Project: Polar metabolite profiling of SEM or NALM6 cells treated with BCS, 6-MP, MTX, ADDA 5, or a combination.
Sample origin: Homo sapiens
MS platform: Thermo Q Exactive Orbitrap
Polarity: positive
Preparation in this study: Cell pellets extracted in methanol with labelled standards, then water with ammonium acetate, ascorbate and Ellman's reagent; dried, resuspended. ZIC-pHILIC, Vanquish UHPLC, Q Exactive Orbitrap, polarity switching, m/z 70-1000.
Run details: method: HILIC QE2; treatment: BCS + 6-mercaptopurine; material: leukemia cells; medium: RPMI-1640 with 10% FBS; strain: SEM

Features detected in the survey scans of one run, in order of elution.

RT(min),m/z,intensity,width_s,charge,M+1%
9.51,178.071,8.0e5,12,-,-
9.51,364.123,6.5e5,23,-,-
9.51,86.060,6.1e5,15,-,-
9.51,249.071,5.1e5,10,-,-
9.51,363.052,3.5e5,10,-,-
9.51,281.061,3.4e5,32,-,-
9.51,203.114,3.2e5,13,-,-
9.51,100.076,2.9e5,13,-,-
9.51,246.108,2.1e5,12,-,-
9.51,390.102,1.7e5,25,-,-
9.51,540.044,1.6e5,23,-,-
9.51,426.123,1.4e5,7,-,-
9.53,391.097,1.4e6,13,-,-
9.53,508.110,8.4e5,6,-,-
9.53,302.098,5.3e5,15,-,-
9.53,175.071,1.9e5,7,-,-
9.53,430.091,1.8e5,31,-,-
9.53,143.034,1.7e5,23,-,-
9.56,355.067,9.4e5,10,-,-
9.56,369.053,3.5e5,9,-,-
9.56,190.050,2.3e5,12,-,-
9.56,85.052,1.6e5,10,-,-
9.58,148.065,1.2e6,15,-,-
9.58,338.119,8.2e5,10,-,-
9.58,530.038,4.5e5,16,-,-
9.58,241.082,3.2e5,20,-,-
9.58,119.090,2.6e5,22,-,-
9.58,509.161,2.6e5,7,-,-
9.58,445.978,1.6e5,34,-,-
9.61,136.064,1.5e6,15,-,-
9.61,76.039,8.3e5,18,-,-
9.61,198.051,6.7e5,12,-,-
9.61,85.028,6.4e5,18,-,-
9.61,107.065,2.8e5,15,-,-
9.61,145.050,2.2e5,18,-,-
9.61,79.043,1.8e5,9,-,-
9.61,240.108,1.8e5,22,-,-
9.61,90.091,1.8e5,37,-,-
9.63,163.079,1.3e6,23,-,-
9.63,131.034,1.2e6,15,-,-
9.63,295.113,5.3e5,22,-,-
9.63,232.093,4.9e5,16,-,-
9.63,89.055,3.3e5,12,-,-
9.63,425.044,2.0e5,12,-,-
9.63,384.114,1.8e5,23,-,-
9.63,318.028,1.4e5,10,-,-
9.65,149.058,1.1e6,15,-,-
9.65,184.061,7.9e5,22,-,-
9.65,110.057,7.5e5,15,-,-
9.65,216.063,6.5e5,13,-,-
9.65,86.096,4.2e5,7,-,-
9.65,158.097,3.6e5,615,-,-
9.65,222.029,2.9e5,13,-,-
9.65,89.060,2.3e5,66,-,-
9.65,213.160,2.2e5,593,-,-
9.65,194.085,1.8e5,87,-,-
9.65,663.452,1.4e5,9,-,-
9.65,130.060,1.3e5,6,-,-
9.68,126.055,3.8e5,35,-,-
9.68,156.042,3.7e5,16,-,-
9.68,317.083,3.6e5,10,-,-
9.68,538.135,2.7e5,15,-,-
9.68,166.026,2.5e5,23,-,-
9.68,148.049,2.3e5,12,-,-
9.68,115.039,2.1e5,35,-,-
9.68,150.076,2.0e5,15,-,-
9.68,80.973,1.9e5,7,-,-
9.70,96.044,9.5e5,20,-,-
9.70,515.135,2.5e5,10,-,-
9.70,71.073,2.4e5,9,-,-
9.70,80.049,2.0e5,18,-,-
9.70,173.201,1.6e5,23,-,-
9.73,237.108,5.8e5,10,-,-
9.73,389.120,3.8e5,10,-,-
9.73,604.060,2.8e5,13,-,-
9.73,179.064,2.5e5,634,-,-
9.73,407.081,1.7e5,25,-,-
9.73,180.113,1.6e5,18,-,-
9.73,345.092,1.3e5,10,-,-
9.75,98.984,1.0e6,12,-,-
9.75,86.096,5.4e5,22,-,-
9.75,368.081,3.9e5,19,-,-
9.75,298.096,3.2e5,19,-,-
9.75,263.050,2.9e5,10,-,-
9.75,427.106,2.2e5,9,-,-
9.75,303.118,2.1e5,12,-,-
9.75,306.263,1.7e5,64,-,-
9.78,516.152,2.4e5,12,-,-
9.78,247.140,2.2e5,15,-,-
9.78,433.331,2.1e5,64,-,-
9.78,395.161,2.0e5,13,-,-
9.78,390.064,1.7e5,18,-,-
9.78,164.081,1.7e5,16,-,-
9.78,172.134,1.5e5,13,-,-
9.78,207.061,1.5e5,31,-,-
9.80,184.007,4.7e5,19,-,-
9.80,345.105,1.9e5,12,-,-
9.80,156.065,1.9e5,38,-,-
9.82,136.060,6.7e5,15,-,-
9.82,710.117,5.3e5,13,1,36
9.82,92.046,3.0e5,10,-,-
9.82,159.076,2.5e5,10,-,-
9.82,123.100,1.9e5,28,-,-
9.82,190.082,1.5e5,9,-,-
9.85,98.984,1.7e6,6,-,-
9.85,691.138,5.0e5,12,-,-
9.85,184.141,3.6e5,25,-,-
9.85,121.045,1.3e5,10,-,-
9.87,139.055,1.4e6,12,-,-
9.87,437.092,5.5e5,25,-,-
9.87,227.183,1.4e5,16,-,-
9.87,616.171,1.3e5,10,-,-
9.90,392.287,6.0e5,722,-,-
9.90,272.999,3.7e5,13,-,-
9.90,584.145,3.6e5,31,1,27
9.90,530.055,3.3e5,16,-,-
9.90,376.098,3.2e5,15,-,-
9.90,311.051,3.1e5,15,-,-
9.90,116.034,2.4e5,13,-,-
9.90,378.068,2.2e5,19,-,-
9.90,102.091,1.6e5,16,-,-
9.92,454.119,3.5e5,20,-,-
9.92,428.093,2.9e5,16,-,-
9.92,430.037,2.6e5,16,-,-
9.92,227.066,2.3e5,56,-,-
9.92,340.989,2.1e5,13,-,-
9.92,188.103,1.8e5,19,-,-
9.92,126.266,1.6e5,10,-,-
9.92,394.097,1.3e5,18,-,-
9.92,172.072,1.3e5,25,-,-
9.95,114.091,8.3e5,54,-,-
9.95,310.113,4.2e5,19,-,-
9.95,441.059,2.2e5,22,-,-
9.95,543.026,1.7e5,15,-,-
9.95,264.108,1.7e5,13,-,-
9.95,150.055,1.6e5,51,-,-
9.95,163.112,1.4e5,18,-,-
9.95,448.120,1.3e5,12,-,-
9.95,382.145,1.3e5,12,-,-
9.97,214.071,1.0e6,22,-,-
9.97,279.082,3.8e5,13,-,-
9.97,376.026,3.4e5,15,-,-
9.97,560.078,3.2e5,13,-,-
9.97,355.011,2.6e5,13,-,-
9.97,336.140,2.4e5,15,-,-
9.97,155.082,2.3e5,20,-,-
9.97,309.079,2.1e5,15,-,-
9.97,117.102,1.7e5,41,-,-
9.97,358.124,1.6e5,19,-,-
9.97,177.033,1.5e5,10,-,-
9.97,401.071,1.5e5,10,-,-
9.97,191.164,1.5e5,18,-,-
9.97,356.087,1.4e5,12,-,-
10.00,261.071,1.6e6,15,1,12
10.00,140.011,1.2e6,13,-,-
10.00,315.080,8.6e5,12,-,-
10.00,397.069,6.8e5,16,-,-
10.00,981.143,4.9e5,13,1,35
10.00,345.034,3.8e5,9,-,-
10.00,198.076,3.2e5,20,-,-
10.00,234.097,2.8e5,20,-,-
10.00,398.082,2.4e5,9,-,-
10.00,328.124,2.4e5,13,-,-
10.00,953.152,2.1e5,13,-,-
10.00,164.067,1.8e5,47,-,-
10.00,256.093,1.8e5,26,-,-
10.02,216.087,1.3e6,19,-,-
10.02,649.094,8.0e5,15,1,31
10.02,180.066,7.2e5,16,-,-
10.02,413.064,6.5e5,18,-,-
10.02,154.050,3.7e5,19,-,-
10.02,197.092,3.2e5,42,-,-
10.02,170.096,2.4e5,595,-,-
10.02,72.044,2.2e5,9,-,-
10.02,150.027,2.1e5,532,-,-
10.02,399.250,1.9e5,19,-,-
10.02,219.098,1.8e5,39,-,-
10.02,178.123,1.8e5,29,-,-
10.02,352.320,1.7e5,32,-,-
10.02,239.149,1.6e5,25,-,-
10.02,223.092,1.5e5,19,-,-
10.02,377.166,1.4e5,25,-,-
10.04,195.003,1.1e6,15,-,-
10.04,602.156,6.0e5,10,1,30
10.04,379.059,2.5e5,23,-,-
10.04,475.095,1.7e5,19,-,-
10.04,143.034,1.7e5,23,-,-
10.07,489.114,1.1e6,13,1,17
10.07,391.134,4.5e5,35,-,-
10.07,431.075,4.4e5,18,-,-
10.07,448.048,4.1e5,13,-,-
10.07,277.150,3.1e5,16,-,-
10.07,124.039,1.6e5,45,-,-
10.07,241.082,1.5e5,15,-,-
10.09,162.055,4.4e5,25,-,-
10.09,280.102,4.0e5,39,-,-
10.09,187.024,2.7e5,13,-,-
10.09,277.055,2.6e5,19,-,-
10.09,256.106,1.7e5,7,-,-
10.09,174.076,1.6e5,34,-,-
